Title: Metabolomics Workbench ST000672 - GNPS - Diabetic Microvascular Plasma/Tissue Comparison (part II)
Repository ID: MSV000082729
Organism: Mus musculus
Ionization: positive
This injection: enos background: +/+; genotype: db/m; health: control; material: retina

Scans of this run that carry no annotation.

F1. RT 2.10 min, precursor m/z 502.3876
moz:83.0854; h:2
moz:88.1139; h:4
moz:100.1129; h:40
moz:295.1964; h:1
moz:367.1944; h:4
moz:368.1993; h:9
moz:441.2011; h:1
moz:442.2333; h:3
moz:442.2514; h:4
moz:467.2193; h:1
moz:467.2895; h:1
moz:485.3505; h:5
moz:500.8056; h:1
moz:502.3873; h:100

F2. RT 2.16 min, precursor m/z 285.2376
moz:59.0631; h:6
moz:59.0677; h:3
moz:67.0621; h:3
moz:69.0736; h:2
moz:77.0406; h:3
moz:88.1123; h:3
moz:95.0870; h:7
moz:137.0986; h:1
moz:159.0795; h:3
moz:165.1696; h:3
moz:173.1284; h:3
moz:175.1044; h:3
moz:181.0148; h:2
moz:195.1043; h:3
moz:201.1241; h:16
moz:225.1347; h:10
moz:285.2373; h:100

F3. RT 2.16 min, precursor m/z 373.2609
moz:59.0626; h:2
moz:186.1198; h:2
moz:226.1297; h:3
moz:264.2440; h:4
moz:284.2610; h:4
moz:290.1166; h:2
moz:295.1940; h:100
moz:295.2160; h:5
moz:313.2030; h:6
moz:315.1620; h:4
moz:332.2017; h:3
moz:332.2796; h:3
moz:338.2876; h:3
moz:355.2017; h:8
moz:355.2255; h:13
moz:356.1096; h:6
moz:373.2653; h:19

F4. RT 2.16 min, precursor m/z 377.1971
moz:59.0644; h:2
moz:149.0238; h:5
moz:256.9661; h:22
moz:295.1966; h:70
moz:304.8950; h:4
moz:313.2013; h:6
moz:317.1855; h:5
moz:335.1732; h:4
moz:336.2213; h:2
moz:342.3081; h:2
moz:359.1745; h:1
moz:377.1988; h:100

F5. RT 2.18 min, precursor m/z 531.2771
moz:59.0656; h:1
moz:81.0393; h:2
moz:119.0850; h:47
moz:123.1143; h:1
moz:132.1345; h:3
moz:133.0665; h:7
moz:184.0758; h:4
moz:235.1523; h:5
moz:263.1265; h:7
moz:274.2733; h:42
moz:274.2977; h:2
moz:275.0754; h:6
moz:275.2747; h:19
moz:275.2885; h:5
moz:275.2965; h:5
moz:295.2125; h:10
moz:307.1172; h:4
moz:397.2079; h:4
moz:411.1830; h:12
moz:411.2234; h:4
moz:426.1311; h:3
moz:471.1555; h:9
moz:471.2475; h:9
moz:471.2798; h:8
moz:471.2889; h:7
moz:472.2936; h:10
moz:513.4365; h:12
moz:531.2723; h:100

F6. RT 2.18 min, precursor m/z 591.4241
moz:59.0612; h:34
moz:197.0807; h:11
moz:335.1848; h:14
moz:374.3210; h:11
moz:386.2924; h:8
moz:391.3343; h:20
moz:427.1646; h:20
moz:456.2680; h:37
moz:469.1863; h:17
moz:471.1629; h:28
moz:474.2535; h:8
moz:474.2719; h:8
moz:493.3481; h:8
moz:531.1252; h:35
moz:531.2680; h:22
moz:531.2777; h:9
moz:531.3005; h:18
moz:531.3395; h:18
moz:533.2813; h:18
moz:533.3479; h:100
moz:533.3798; h:13
moz:573.1384; h:5
moz:573.4191; h:55
moz:573.4374; h:23

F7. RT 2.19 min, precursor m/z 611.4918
moz:295.1942; h:100
moz:313.2057; h:4
moz:355.2183; h:4
moz:551.4336; h:96

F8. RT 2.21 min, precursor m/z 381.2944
moz:59.0624; h:1
moz:88.1131; h:1
moz:172.9471; h:3
moz:173.1366; h:1
moz:193.1377; h:1
moz:194.1506; h:2
moz:223.1542; h:1
moz:249.1890; h:1
moz:260.9538; h:3
moz:279.2178; h:2
moz:280.1830; h:3
moz:280.2164; h:9
moz:298.1722; h:2
moz:313.1956; h:1
moz:321.1574; h:1
moz:321.2118; h:7
moz:322.2383; h:2
moz:345.2187; h:2
moz:364.3178; h:1
moz:381.2974; h:100

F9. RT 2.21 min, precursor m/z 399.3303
moz:59.0617; h:7
moz:83.0873; h:3
moz:100.1135; h:6
moz:101.0956; h:4
moz:199.0722; h:13
moz:279.2152; h:100
moz:281.2081; h:5
moz:297.2273; h:13
moz:298.2009; h:12
moz:299.1604; h:17
moz:300.2951; h:2
moz:301.1518; h:4
moz:321.2261; h:3
moz:339.2419; h:15
moz:339.2704; h:13
moz:339.3032; h:3
moz:357.2791; h:11
moz:381.3152; h:7
moz:382.3025; h:3
moz:382.3439; h:6

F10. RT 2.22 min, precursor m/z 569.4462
moz:88.1171; h:4
moz:184.0754; h:46
moz:313.1119; h:7
moz:313.1770; h:43
moz:468.1483; h:70
moz:468.1697; h:35
moz:478.3347; h:18
moz:509.2252; h:27
moz:509.2539; h:45
moz:509.3248; h:100
moz:510.3533; h:27
moz:511.3550; h:27
moz:551.4435; h:19
moz:552.1581; h:28
moz:569.4477; h:58

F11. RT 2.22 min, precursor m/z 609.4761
moz:59.0645; h:8
moz:185.0766; h:3
moz:295.1947; h:100
moz:313.1943; h:4
moz:352.2083; h:4
moz:353.2422; h:12
moz:395.3998; h:3
moz:468.3376; h:7
moz:489.2912; h:7
moz:510.3507; h:21
moz:513.2423; h:7
moz:549.3118; h:5
moz:549.3707; h:4
moz:551.4321; h:80

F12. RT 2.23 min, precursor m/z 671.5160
moz:295.1942; h:75
moz:313.2057; h:3
moz:355.2183; h:5
moz:551.4319; h:100
moz:611.4658; h:27
moz:671.5064; h:2

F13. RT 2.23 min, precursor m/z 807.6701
moz:184.0766; h:3
moz:295.1934; h:41
moz:413.2601; h:14
moz:413.2858; h:3
moz:551.3391; h:3
moz:551.4357; h:100
moz:627.3571; h:2
moz:687.3459; h:11
moz:729.3960; h:9
moz:747.3425; h:4
moz:747.3730; h:4
moz:747.4351; h:4
moz:747.4605; h:6
moz:747.5142; h:5
moz:749.3560; h:3
moz:807.6700; h:32

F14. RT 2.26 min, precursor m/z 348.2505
moz:69.0709; h:2
moz:84.0843; h:2
moz:98.9865; h:26
moz:100.1157; h:2
moz:113.0620; h:4
moz:119.0839; h:1
moz:174.9898; h:18
moz:176.9875; h:17
moz:200.9343; h:3
moz:201.1060; h:4
moz:209.9442; h:3
moz:238.2051; h:3
moz:252.9938; h:16
moz:254.9874; h:1
moz:255.0046; h:5
moz:313.1607; h:2
moz:313.2623; h:2
moz:313.2721; h:7
moz:330.9978; h:49
moz:331.2120; h:6
moz:331.2197; h:2
moz:348.2514; h:100

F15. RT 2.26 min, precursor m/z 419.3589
moz:59.0640; h:3
moz:71.0914; h:5
moz:85.1054; h:11
moz:88.1111; h:3
moz:123.1139; h:4
moz:149.0222; h:18
moz:149.0292; h:2
moz:257.0063; h:4
moz:275.1595; h:1
moz:299.1869; h:27
moz:301.2101; h:4
moz:345.1624; h:6
moz:346.2751; h:21
moz:359.2160; h:3
moz:359.2320; h:14
moz:361.2109; h:6
moz:378.2018; h:11
moz:384.2977; h:6
moz:401.2944; h:2
moz:419.3640; h:100

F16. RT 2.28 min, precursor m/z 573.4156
moz:384.1358; h:2
moz:411.1716; h:2
moz:453.1863; h:100
moz:469.1497; h:2
moz:471.1950; h:5
moz:513.1310; h:6
moz:513.1776; h:4
moz:513.2468; h:6
moz:573.4135; h:31

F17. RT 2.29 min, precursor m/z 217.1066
moz:86.0591; h:3
moz:98.9767; h:42
moz:111.0576; h:3
moz:115.9534; h:3
moz:155.0657; h:4
moz:157.0221; h:22
moz:182.1255; h:6
moz:200.0638; h:4
moz:217.1043; h:100

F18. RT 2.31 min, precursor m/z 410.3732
moz:55.0610; h:1
moz:58.0739; h:1
moz:59.0632; h:34
moz:81.0722; h:1
moz:88.1142; h:12
moz:115.0758; h:3
moz:127.0835; h:3
moz:132.1405; h:10
moz:149.0210; h:14
moz:150.0291; h:9
moz:150.0400; h:3
moz:151.0290; h:10
moz:151.0444; h:2
moz:167.0375; h:6
moz:224.1545; h:4
moz:323.0023; h:7
moz:357.2747; h:5
moz:393.2469; h:9
moz:393.2702; h:8
moz:393.3035; h:28
moz:410.3689; h:100

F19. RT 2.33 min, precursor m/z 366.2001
moz:88.1127; h:29
moz:89.0606; h:3
moz:97.1113; h:2
moz:181.0634; h:3
moz:201.0386; h:2
moz:201.0647; h:2
moz:223.1057; h:8
moz:278.2106; h:4
moz:279.0950; h:100
moz:282.1866; h:6
moz:283.1994; h:4
moz:306.2393; h:6
moz:306.2946; h:11
moz:331.1378; h:4
moz:349.3004; h:4
moz:366.2031; h:24

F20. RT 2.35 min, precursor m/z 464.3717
moz:74.0983; h:38
moz:88.1127; h:9
moz:102.1309; h:1
moz:147.0610; h:1
moz:149.0273; h:3
moz:171.1284; h:2
moz:171.1409; h:10
moz:209.0660; h:2
moz:255.2277; h:1
moz:292.2980; h:3
moz:343.0132; h:1
moz:403.2141; h:3
moz:404.1974; h:3
moz:404.2187; h:9
moz:404.2433; h:3
moz:419.3264; h:2
moz:423.3240; h:4
moz:423.3374; h:2
moz:429.0893; h:2
moz:446.3184; h:2
moz:447.1030; h:5
moz:464.3748; h:100

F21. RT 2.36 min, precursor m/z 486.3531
moz:88.1135; h:29
moz:100.1117; h:1
moz:305.2306; h:3
moz:306.2292; h:14
moz:322.2083; h:1
moz:322.2278; h:2
moz:324.3208; h:3
moz:325.3358; h:4
moz:366.2387; h:2
moz:366.2841; h:3
moz:399.2553; h:11
moz:425.9609; h:3
moz:426.0585; h:2
moz:426.1881; h:1
moz:426.2144; h:1
moz:428.3384; h:4
moz:428.3669; h:5
moz:451.3380; h:3
moz:451.3958; h:1
moz:468.3340; h:2
moz:469.1850; h:3
moz:486.3509; h:100

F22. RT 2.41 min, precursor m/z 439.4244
moz:59.0613; h:6
moz:88.1139; h:29
moz:89.0694; h:3
moz:101.1109; h:3
moz:102.1286; h:3
moz:133.0868; h:5
moz:214.9527; h:6
moz:239.1476; h:25
moz:240.1488; h:18
moz:321.2096; h:100
moz:327.2878; h:4
moz:338.2014; h:5
moz:352.3212; h:4
moz:376.3313; h:3
moz:379.0826; h:3
moz:379.1403; h:3
moz:379.1703; h:19
moz:379.2035; h:7
moz:379.2187; h:3
moz:379.2525; h:16
moz:381.2322; h:12
moz:395.2531; h:3
moz:398.2897; h:7
moz:398.3053; h:5
moz:421.2732; h:4
moz:422.2875; h:3
moz:422.3089; h:4
moz:422.3578; h:22

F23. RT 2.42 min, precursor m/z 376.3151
moz:69.0722; h:1
moz:81.0747; h:1
moz:88.1127; h:8
moz:113.0956; h:2
moz:125.1354; h:1
moz:131.0769; h:1
moz:175.1134; h:5
moz:201.1602; h:1
moz:213.9403; h:2
moz:215.1415; h:1
moz:249.1208; h:2
moz:256.9611; h:10
moz:267.2656; h:4
moz:289.2490; h:1
moz:315.9852; h:6
moz:341.2052; h:3
moz:341.2425; h:4
moz:341.2620; h:6
moz:341.3043; h:8
moz:359.3026; h:7
moz:359.3180; h:6
moz:359.3265; h:2
moz:376.3192; h:100

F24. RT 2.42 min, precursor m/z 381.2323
moz:84.0812; h:2
moz:88.1151; h:4
moz:172.9408; h:3
moz:267.1423; h:2
moz:320.9543; h:3
moz:321.2096; h:100
moz:322.2190; h:3
moz:339.2160; h:3
moz:381.2344; h:14

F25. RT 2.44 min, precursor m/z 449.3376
moz:59.0629; h:52
moz:376.3204; h:2
moz:449.3354; h:100

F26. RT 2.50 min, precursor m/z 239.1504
moz:59.0511; h:8
moz:77.0400; h:30
moz:81.0665; h:7
moz:84.0764; h:10
moz:84.0859; h:5
moz:89.0591; h:15
moz:105.0316; h:44
moz:110.0255; h:28
moz:119.0957; h:3
moz:127.0503; h:44
moz:127.0910; h:12
moz:138.0300; h:22
moz:152.0704; h:23
moz:154.0815; h:26
moz:155.0470; h:30
moz:155.0849; h:30
moz:163.0769; h:100
moz:169.0891; h:14
moz:170.0743; h:17
moz:179.0836; h:4
moz:179.1044; h:11
moz:180.1211; h:7
moz:180.9769; h:25
moz:197.0602; h:4
moz:197.0938; h:52
moz:197.1186; h:7
moz:197.1285; h:22
moz:221.1467; h:8

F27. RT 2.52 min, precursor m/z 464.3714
moz:74.0986; h:43
moz:88.1125; h:7
moz:88.1216; h:1
moz:149.0274; h:2
moz:171.1336; h:8
moz:223.0619; h:3
moz:226.1575; h:1
moz:315.0045; h:3
moz:341.0172; h:2
moz:343.0226; h:2
moz:344.1827; h:2
moz:381.1640; h:2
moz:391.2943; h:2
moz:423.3434; h:8
moz:429.3306; h:5
moz:447.1090; h:2
moz:464.3739; h:100

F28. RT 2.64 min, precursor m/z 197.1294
moz:77.0410; h:18
moz:113.0289; h:9
moz:113.0379; h:17
moz:113.9506; h:3
moz:114.9570; h:12
moz:115.0818; h:9
moz:128.0630; h:6
moz:137.1058; h:19
moz:137.9044; h:3
moz:141.0971; h:10
moz:155.0805; h:29
moz:155.9806; h:17
moz:167.0941; h:14
moz:180.0998; h:15
moz:182.1067; h:50
moz:197.1314; h:100

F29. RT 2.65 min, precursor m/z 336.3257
moz:81.0741; h:9
moz:88.1137; h:33
moz:95.0861; h:5
moz:120.0058; h:5
moz:123.1133; h:17
moz:149.0210; h:30
moz:150.0274; h:76
moz:151.1034; h:46
moz:276.0871; h:25
moz:319.2641; h:80
moz:319.2982; h:100

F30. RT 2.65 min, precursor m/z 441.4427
moz:59.0616; h:3
moz:88.1129; h:60
moz:89.0435; h:4
moz:172.9456; h:6
moz:304.2505; h:4
moz:321.2083; h:32
moz:354.1969; h:8
moz:381.2432; h:20
moz:383.1904; h:13
moz:383.3101; h:10
moz:441.4401; h:100
